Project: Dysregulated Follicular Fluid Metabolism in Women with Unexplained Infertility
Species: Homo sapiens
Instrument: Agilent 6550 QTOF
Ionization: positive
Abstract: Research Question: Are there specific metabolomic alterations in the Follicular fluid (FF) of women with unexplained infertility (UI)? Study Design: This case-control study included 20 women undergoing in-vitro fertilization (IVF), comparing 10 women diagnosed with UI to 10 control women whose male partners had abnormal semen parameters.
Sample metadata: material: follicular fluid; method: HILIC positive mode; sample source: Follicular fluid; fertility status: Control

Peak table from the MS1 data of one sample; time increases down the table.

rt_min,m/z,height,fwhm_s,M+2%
5.96,420.2718,4.5e3,18,-
5.96,783.5612,4.1e3,15,-
5.96,363.7535,4.0e3,14,-
6.02,402.1634,6.6e3,18,-
6.02,164.9283,6.4e3,58,-
6.02,317.1116,6.3e3,18,-
6.02,559.5114,5.8e3,44,-
6.08,309.0947,6.1e3,14,-
6.08,587.5430,5.1e3,21,-
6.08,242.1264,5.0e3,17,-
6.08,202.1163,4.4e3,14,-
6.08,703.5678,3.9e3,14,-
6.08,215.1478,3.6e3,14,-
6.14,309.1806,1.0e4,18,-
6.14,454.1180,8.3e3,14,-
6.14,127.0851,7.8e3,394,-
6.14,157.0962,5.3e3,23,-
6.14,267.1232,4.1e3,14,-
6.20,429.1182,7.2e3,36,-
6.20,289.0872,6.9e3,17,-
6.20,254.1408,4.8e3,17,-
6.20,310.1823,4.4e3,29,-
6.20,465.1910,4.3e3,17,-
6.20,581.3648,4.0e3,14,-
6.20,168.1114,3.6e3,14,-
6.25,377.1390,1.1e4,20,-
6.25,426.2731,8.6e3,29,-
6.25,421.1662,7.8e3,17,-
6.25,540.3495,4.8e3,23,-
6.25,216.9828,4.7e3,70,-
6.31,282.1895,1.1e4,158,-
6.31,403.1970,1.1e4,81,-
6.31,335.1756,9.1e3,694,-
6.31,289.2321,8.8e3,37,-
6.31,469.3170,6.7e3,26,-
6.31,142.1320,6.3e3,42,-
6.31,346.1754,6.2e3,190,-
6.31,376.1866,5.3e3,720,-
6.31,141.1010,5.1e3,29,-
6.36,474.2327,1.2e4,22,-
6.36,156.1479,1.1e4,15,-
6.36,386.2839,1.1e4,15,-
6.36,301.2318,1.1e4,18,-
6.36,576.3122,1.1e4,25,-
6.36,506.2698,1.1e4,26,-
6.36,370.2518,1.1e4,15,-
6.36,183.1589,1.0e4,37,-
6.36,549.2668,1.0e4,16,-
6.36,272.2062,1.0e4,37,-
6.36,446.2403,9.9e3,25,-
6.36,158.1272,9.9e3,29,-
6.36,618.3255,9.9e3,15,-
6.36,431.1895,9.8e3,30,-
6.36,295.2209,9.8e3,15,-
6.36,505.3088,9.7e3,22,-
6.36,396.2673,9.7e3,56,-
6.36,201.1695,9.6e3,33,-
6.36,344.1693,9.5e3,33,-
6.36,360.2680,9.4e3,33,-
6.36,372.2678,9.4e3,18,-
6.36,343.2424,9.2e3,26,-
6.36,561.3034,9.1e3,12,-
6.36,398.2830,9.0e3,26,-
6.36,329.2264,9.0e3,19,-
6.36,374.2827,8.9e3,33,-
6.36,116.1058,8.6e3,15,-
6.36,303.2476,8.6e3,51,-
6.36,408.2623,8.2e3,120,-
6.36,402.2765,8.2e3,15,-
6.36,355.2468,8.2e3,29,-
6.36,256.1212,8.1e3,36,-
6.36,531.2888,8.1e3,22,-
6.36,226.1099,8.0e3,690,-
6.36,170.1274,7.9e3,84,-
6.36,161.1633,7.8e3,44,-
6.36,370.2886,7.8e3,26,-
6.36,620.3403,7.7e3,16,-
6.36,188.1374,7.5e3,32,-
6.36,348.1934,7.3e3,77,-
6.36,181.1431,7.2e3,23,-
6.36,545.2701,7.1e3,22,-
6.36,241.1609,7.1e3,58,-
6.36,295.1648,6.9e3,701,-
6.36,517.2758,6.9e3,22,-
6.36,224.1848,6.8e3,16,-
6.36,339.2471,6.7e3,27,-
6.36,307.1668,6.6e3,690,-
6.36,441.3242,6.5e3,23,-
6.36,274.2211,6.5e3,23,-
6.36,225.1686,6.5e3,54,-
6.36,309.2378,6.4e3,49,-
6.36,215.1848,6.2e3,16,-
6.36,288.1998,6.1e3,57,-
6.36,274.1846,6.0e3,26,-
6.36,266.1953,5.9e3,23,-
6.36,261.1256,5.8e3,20,-
6.36,280.1718,5.7e3,37,-
6.36,410.2804,5.6e3,12,-
6.36,296.2049,5.4e3,187,-
6.36,244.2110,5.4e3,23,-
